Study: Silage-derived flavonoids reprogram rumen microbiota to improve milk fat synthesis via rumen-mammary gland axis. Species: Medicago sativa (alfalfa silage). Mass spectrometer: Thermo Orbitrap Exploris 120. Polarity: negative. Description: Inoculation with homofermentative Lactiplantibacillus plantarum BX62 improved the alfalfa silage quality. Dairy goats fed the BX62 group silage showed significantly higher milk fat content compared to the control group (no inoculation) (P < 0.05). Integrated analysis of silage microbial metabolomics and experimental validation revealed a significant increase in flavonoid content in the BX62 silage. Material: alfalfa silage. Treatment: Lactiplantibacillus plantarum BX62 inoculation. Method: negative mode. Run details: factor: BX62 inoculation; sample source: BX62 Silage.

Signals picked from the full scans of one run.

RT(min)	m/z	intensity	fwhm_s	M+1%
3.46	701.2081	1.1e6	3	-
3.46	275.0741	1.0e6	2	-
3.46	603.2447	9.8e5	1	-
3.46	553.1699	7.6e6	3	31
3.46	585.0659	3.5e6	2	37
3.46	614.2650	2.9e6	2	56
3.46	402.9746	2.3e6	3	-
3.46	615.0764	2.2e6	3	39
3.46	253.1436	2.2e6	13	-
3.46	487.7052	1.3e6	3	-
3.46	803.2363	1.2e6	2	-
3.46	1117.5412	1.1e6	2	-
3.46	603.2809	1.0e6	2	-
3.46	576.2556	1.0e6	2	-
3.46	447.6948	9.5e5	3	-
3.47	348.0344	5.4e6	3	23
3.47	412.2085	3.4e6	3	61
3.47	375.0345	2.6e6	3	-
3.47	655.2873	2.6e6	3	78
3.47	522.1021	2.4e6	3	-
3.47	973.1857	2.0e6	7	-
3.47	113.0603	1.8e6	2	-
3.47	341.1703	1.5e6	4	-
3.47	286.0704	1.4e6	8	-
3.47	661.2493	1.4e6	4	-
3.47	1083.2003	1.3e6	1	-
3.47	334.1104	1.2e6	6	-
3.47	133.0258	1.0e6	3	-
3.48	599.1961	7.5e6	4	29
3.48	539.0814	7.2e6	3	30
3.48	569.0707	7.0e6	2	34
3.48	631.2726	5.2e6	3	36
3.48	685.2117	4.9e6	3	37
3.48	392.0735	4.2e6	4	51
3.48	575.1285	3.6e6	3	39
3.48	711.1548	3.5e6	3	38
3.48	389.0500	3.0e6	3	-
3.48	419.1982	2.4e6	3	52
3.48	589.2618	2.4e6	2	-
3.48	445.0219	2.1e6	3	-
3.48	133.0295	2.1e6	3	-
3.48	997.2002	2.1e6	3	63
3.48	405.2006	1.8e6	4	58
3.48	331.1533	1.6e6	4	-
3.48	523.0861	1.6e6	2	-
3.48	384.9643	1.5e6	3	-
3.48	478.1600	1.2e6	3	-
3.48	605.1102	1.0e6	2	-
3.48	71.2606	9.9e5	3	-
3.48	525.1382	7.8e6	2	31
3.48	811.1854	7.4e6	2	46
3.48	627.1371	7.0e6	3	42
3.48	529.1698	5.3e6	3	29
3.48	694.3013	4.0e6	2	62
3.48	406.0708	2.8e6	5	-
3.48	177.0549	2.7e6	3	-
3.48	536.1185	2.5e6	3	-
3.48	550.2508	1.3e6	3	-
3.48	435.0918	1.2e6	3	-
3.48	1167.0520	1.1e6	1	-
3.48	181.0498	1.0e6	1	-
3.48	376.0968	9.9e5	2	-
3.48	627.2429	9.6e5	2	-
3.49	485.2375	6.7e6	3	56
3.49	785.1559	6.5e6	5	41
3.49	447.2220	5.2e6	3	-
3.49	483.1988	4.4e6	3	28
3.49	544.2494	3.7e6	3	74
3.49	569.2648	2.7e6	3	57
3.49	449.0738	1.9e6	4	-
3.49	561.1138	1.9e6	4	-
3.49	769.3634	1.6e6	9	-
3.49	321.0161	1.5e6	3	-
3.49	510.2174	1.5e6	2	-
3.49	470.2320	1.5e6	2	-
3.49	799.2072	1.4e6	1	-
3.49	537.2542	1.3e6	2	-
3.49	681.3823	1.1e6	3	-
3.49	972.4858	1.1e6	8	-
3.49	451.0685	2.4e6	4	-
3.49	1096.5365	2.4e6	3	105
3.49	331.1744	2.3e6	3	-
3.49	259.1177	2.3e6	4	-
3.49	813.1499	1.5e6	5	-
3.49	654.3153	1.0e6	3	-
3.50	1089.5062	6.5e6	3	58
3.50	631.1069	5.3e6	4	28
3.50	1104.0637	5.2e6	3	118
3.50	197.1175	3.1e6	4	-
3.50	301.0701	2.6e6	4	-
3.50	437.0497	2.4e6	3	-
3.50	777.2940	1.9e6	2	-
3.50	958.4684	1.6e6	1	-
3.50	1038.5264	9.8e5	3	108
3.50	403.0655	9.8e5	4	-
3.51	950.3581	2.7e6	3	92
3.51	673.2829	2.7e6	4	44
3.51	377.1716	1.9e6	6	-
3.51	629.2818	1.9e6	3	108
3.51	401.1816	1.8e6	5	-
3.51	82.2671	1.5e6	1	-
3.51	461.2011	1.5e6	3	-
3.51	943.3335	1.3e6	2	122
3.51	197.0083	1.2e6	7	-
3.51	698.3042	1.1e6	3	-
3.51	496.2173	1.0e6	3	-
3.51	365.0417	7.3e6	4	18
3.51	287.1849	4.1e6	4	-
3.51	619.1544	3.5e6	4	32
3.51	949.4865	3.3e6	3	88
3.51	77.2359	3.3e6	4	-
3.51	1114.5223	2.4e6	3	112
3.51	331.1168	2.4e6	3	-
3.51	447.0012	2.0e6	4	-
3.51	667.1964	2.0e6	1	-
3.51	1023.4888	1.9e6	2	134
3.51	1127.2267	1.6e6	3	59
3.51	671.2679	1.6e6	4	-
3.51	288.1262	1.5e6	3	-
3.51	989.2101	1.4e6	3	-
3.51	479.2317	1.2e6	3	-
3.51	77.3474	1.1e6	3	-
3.52	347.0870	5.3e6	4	19
3.52	73.3499	4.8e6	3	-
3.52	361.2218	4.6e6	5	-
3.52	889.2890	3.7e6	3	47
3.52	1030.5238	2.9e6	4	107
3.52	419.0609	2.2e6	4	-
3.52	727.7778	2.0e6	3	-
3.52	943.1755	1.9e6	6	55
3.52	369.1539	1.7e6	4	-
3.52	319.0631	1.4e6	4	-
3.52	971.4811	1.4e6	9	-
3.52	605.1392	1.4e6	4	-
3.52	749.1694	1.4e6	4	-
3.52	515.2987	1.1e6	2	-
3.52	655.2745	1.1e6	3	-
3.52	626.3069	9.8e5	3	-
3.53	1125.4856	5.4e6	2	68
3.53	795.9158	3.4e6	3	50
3.53	942.4603	2.7e6	3	98
3.53	257.1381	2.5e6	4	-
3.53	681.1196	2.4e6	2	-
3.53	441.1175	2.1e6	5	-
3.53	373.1855	2.1e6	17	-
3.53	414.2476	2.1e6	4	-
3.53	562.2399	2.0e6	4	57
3.53	347.1764	1.9e6	3	-
3.53	566.1282	1.9e6	4	-
3.53	493.2541	1.9e6	6	60
3.53	420.2062	1.9e6	6	-
3.53	159.1019	1.6e6	3	-
3.53	675.2975	1.3e6	2	-
3.53	399.1297	1.3e6	12	-
3.53	474.2510	1.3e6	3	-
3.53	250.0710	1.1e6	13	-
3.53	580.1436	1.1e6	3	-
3.53	191.0190	1.1e6	33	-
3.53	638.3026	1.1e6	5	94
3.53	594.2780	9.6e5	1	-
3.53	957.5062	6.2e6	4	60
3.53	451.1627	5.1e6	6	24
3.53	519.2429	4.6e6	3	-
3.53	88.9877	4.4e6	26	-
3.53	699.1186	2.9e6	4	-
3.53	876.4558	2.8e6	2	111
3.53	796.2850	2.2e6	3	64
3.53	517.2268	1.9e6	4	-
3.53	1041.4895	1.8e6	2	94
3.53	409.1138	1.7e6	5	-
3.53	139.1122	1.7e6	3	-
3.53	430.2258	1.7e6	10	-
3.53	428.9897	1.7e6	4	-
3.53	884.4558	1.6e6	2	-
3.53	515.2480	1.6e6	5	-
3.53	489.0478	1.5e6	4	-
3.53	877.3245	1.4e6	2	-
3.53	657.2895	1.3e6	4	-
3.53	415.1918	1.3e6	2	-
3.53	509.7637	1.3e6	4	-
3.53	643.1067	1.3e6	3	-
3.53	589.2384	1.1e6	2	-
3.54	519.2070	2.9e6	4	-
3.54	727.2760	2.3e6	3	-
3.54	183.1019	2.3e6	3	-
3.54	825.2016	2.8e6	5	45
3.54	127.0548	2.0e6	3	-
3.54	374.1622	1.6e6	4	-
3.54	599.2141	1.4e6	1	-
3.54	461.0499	1.3e6	2	-
3.54	801.1503	1.2e6	5	-
3.54	415.2320	1.1e6	20	-
3.54	431.2271	1.0e6	3	-
3.55	456.2586	5.9e6	5	-
3.55	304.1211	4.2e6	4	-
3.55	230.1388	3.4e6	4	-
3.55	165.0550	3.1e6	4	-
3.55	601.1323	2.7e6	2	-
3.55	272.1854	1.7e6	2	-
3.55	349.1748	1.6e6	3	-
3.55	637.1175	1.6e6	2	-
3.55	343.0444	7.1e6	4	19
3.55	1011.2165	5.2e6	3	54
3.55	421.3161	4.1e6	3	-
3.55	449.1467	1.8e6	5	-
3.55	257.1748	1.7e6	4	-
3.55	435.1864	1.5e6	3	-
3.55	711.1095	1.5e6	1	-
3.55	497.1886	1.1e6	4	-
3.55	344.2426	9.6e5	3	-
3.56	495.1285	2.1e6	3	-
3.56	181.0499	2.0e6	3	-
3.56	313.0710	1.7e6	2	-
3.56	422.2745	1.6e6	5	-
3.56	257.1022	1.6e6	4	-
3.56	625.2775	1.5e6	2	59
3.56	507.0919	1.4e6	4	-
3.56	463.0661	1.2e6	2	-
3.56	317.1131	9.6e5	2	-
3.56	432.2948	9.5e5	1	-
3.57	373.0549	6.2e6	3	18
3.57	492.2456	6.1e6	3	63
3.57	428.2635	3.1e6	4	29
3.57	193.0861	2.3e6	3	-
3.57	340.0675	2.2e6	3	-
3.57	692.1236	2.1e6	2	-
3.57	683.2827	1.9e6	4	59
3.57	457.2621	1.5e6	4	-
3.57	347.1481	1.3e6	3	-
3.57	141.0161	1.3e6	5	-
3.57	296.0954	1.2e6	4	-
3.57	363.1926	1.2e6	5	-
3.57	343.1869	9.9e5	3	-
3.57	187.1331	6.4e6	3	-
3.57	395.2552	5.4e6	5	21
3.57	645.1227	5.1e6	4	39
3.57	471.2397	3.5e6	4	49
3.57	359.2786	2.9e6	9	-
3.57	547.1438	2.4e6	5	-
3.57	571.1224	1.6e6	1	-
3.57	293.1025	1.5e6	4	-
3.57	547.2346	1.4e6	1	-
3.57	985.4974	9.6e5	3	-
3.58	419.3000	7.6e6	8	25
3.58	981.2058	7.5e6	3	53
3.58	767.1438	6.5e6	5	35
3.58	435.7313	5.8e6	4	-
3.58	313.2007	5.2e6	4	20
3.58	393.2398	4.2e6	3	21
3.58	239.1279	3.7e6	5	-
3.58	283.0599	3.3e6	3	-
3.58	697.2666	1.4e6	1	81
3.58	377.1130	1.4e6	2	-
3.58	355.1748	1.3e6	16	-
3.58	755.2129	1.2e6	3	-
3.58	387.2372	1.2e6	13	-
3.58	844.3134	1.2e6	3	-
3.58	281.1750	1.2e6	1	-
3.58	456.2940	1.2e6	7	-
3.58	315.1439	1.1e6	3	-
3.58	340.1851	1.0e6	5	-
3.58	531.2062	4.1e6	4	-
3.58	417.2840	4.1e6	4	25
3.58	627.2792	3.3e6	3	38
3.58	567.1854	2.3e6	3	-
3.58	385.2219	2.0e6	9	-
3.58	357.2627	1.7e6	4	-
3.58	398.9792	1.6e6	3	-
3.58	603.3023	1.3e6	5	-
3.58	321.1697	1.2e6	8	-
3.58	135.0445	1.1e6	7	-
3.59	623.1960	5.5e6	3	26
3.59	755.1439	4.4e6	5	-
3.59	284.1491	4.3e6	3	18
3.59	829.3076	3.7e6	2	116
3.59	361.0548	3.5e6	3	-
3.59	301.1068	3.2e6	3	-
3.59	811.4468	3.2e6	3	41
3.59	373.2579	2.7e6	11	-
3.59	589.1441	2.4e6	3	-
3.59	1059.4976	2.0e6	4	67
3.59	601.2623	1.8e6	3	-
3.59	425.1980	1.8e6	7	41
3.59	493.1140	1.7e6	3	-
3.59	70.5668	1.6e6	2	-
3.59	621.0997	1.5e6	2	-
3.59	536.1175	1.4e6	3	-
3.59	74.7646	1.3e6	2	-
3.59	361.0830	1.3e6	3	-
3.59	575.1294	1.2e6	2	-
3.59	381.0576	1.2e6	3	-
3.59	431.1117	1.2e6	2	-
3.59	389.0494	1.0e6	2	-
3.59	753.3677	1.0e6	4	-
3.59	941.4695	9.8e5	3	92
3.59	414.0811	9.5e5	4	-
3.60	831.4717	5.6e6	4	47
3.60	943.4872	5.2e6	4	51
3.60	1015.5084	4.6e6	4	52
3.60	662.1133	3.7e6	3	51
3.60	398.2529	3.0e6	4	-
3.60	723.1751	2.1e6	5	-
3.60	419.2164	1.8e6	4	-
3.60	447.1931	1.8e6	7	-
3.60	625.2614	1.7e6	3	-
3.60	223.0966	1.6e6	4	-
3.60	395.1230	1.5e6	4	-
3.60	416.9905	1.2e6	3	-
3.60	179.1070	1.1e6	3	-
3.60	445.2430	1.1e6	7	-
3.60	459.0371	1.0e6	3	-
3.60	486.2450	8.0e6	4	47
3.60	300.1801	4.2e6	3	-
3.60	651.0890	3.5e6	2	32
3.60	398.7126	3.1e6	4	34
3.60	1081.4961	2.7e6	2	76
3.60	281.1381	2.3e6	4	-
3.60	270.1700	2.0e6	2	-
3.60	356.1693	2.0e6	4	-
3.60	579.2525	1.8e6	4	80
3.60	359.2420	1.7e6	4	-
3.60	441.2600	1.6e6	3	-
3.60	358.1759	1.6e6	4	-
3.60	412.2092	1.6e6	1	-
3.60	375.2741	1.5e6	3	-
3.60	364.9955	1.4e6	4	-
3.60	920.9676	1.3e6	1	-
3.60	557.1591	1.1e6	1	-
3.60	417.2479	1.1e6	7	-
3.60	603.2756	1.0e6	2	-
3.60	458.1415	1.0e6	4	-
3.61	581.2511	7.3e6	3	64
3.61	478.2296	4.9e6	3	61
3.61	519.1843	4.5e6	3	32
3.61	328.1751	4.4e6	4	18
3.61	606.2477	3.7e6	2	83
3.61	555.1618	3.3e6	3	-
3.61	643.2722	2.6e6	3	36
3.61	378.0452	2.2e6	3	-
3.61	551.2391	2.0e6	4	62
3.61	340.2113	2.0e6	3	-
3.61	756.1462	1.8e6	6	-
3.61	125.0602	1.6e6	3	-
3.61	629.2834	1.4e6	1	-
3.61	839.4412	1.4e6	3	-
3.61	793.2964	1.3e6	1	-
3.61	171.1019	1.3e6	25	-
3.61	241.1434	1.2e6	11	-
3.61	632.2843	3.9e6	5	59
3.61	579.2066	1.8e6	2	-
3.61	677.3515	1.6e6	3	-
3.61	632.1087	1.3e6	1	-
3.61	351.1330	1.3e6	4	-
3.61	492.2263	1.3e6	6	-
3.61	448.2357	1.1e6	5	-
3.62	664.2713	6.7e6	2	63
3.62	605.0836	6.0e6	1	-
3.62	973.4976	4.1e6	11	54
3.62	338.1721	2.1e6	4	-
3.62	377.0679	2.1e6	8	-
3.62	951.1955	1.7e6	2	-
3.62	259.1542	1.5e6	4	-
3.62	119.0497	1.4e6	2	-
3.62	596.2562	1.3e6	4	-
3.62	602.2684	1.0e6	3	-
3.63	621.0779	4.7e6	2	49
3.63	399.2734	4.5e6	4	21
3.63	799.2980	4.2e6	2	104
3.63	443.2268	2.8e6	5	-
3.63	273.1331	2.7e6	3	-
3.63	576.2372	2.4e6	2	56
3.63	584.2342	1.7e6	3	64
3.63	402.1647	1.6e6	7	-
3.63	711.2635	1.3e6	2	-
3.63	1103.4871	1.3e6	3	-
3.63	448.0690	1.2e6	4	-
3.63	463.1019	1.2e6	3	-
3.63	789.2366	1.2e6	1	-
3.63	805.2308	1.1e6	1	-
3.63	897.3995	1.0e6	20	-
3.63	305.0209	7.2e6	3	16
3.63	264.1232	6.6e6	3	17
3.63	726.2685	6.4e6	3	84
3.63	628.2609	6.0e6	3	78
3.63	401.0860	5.2e6	3	21
3.63	575.0730	5.0e6	3	35
3.63	231.1591	5.0e6	3	-
3.63	807.2944	4.9e6	2	79
3.63	1051.4868	4.5e6	2	56
3.63	211.0239	4.4e6	3	-
3.63	895.3934	4.4e6	29	-
3.63	651.1329	3.9e6	4	45
3.63	117.0346	3.3e6	3	-
3.63	1067.4805	3.3e6	3	47
3.63	405.2005	3.3e6	5	-
3.63	342.1541	2.9e6	4	-
3.63	376.1780	2.8e6	3	-
3.63	335.1518	2.8e6	3	-
3.63	987.4757	2.7e6	4	-
3.63	234.1126	2.6e6	4	-
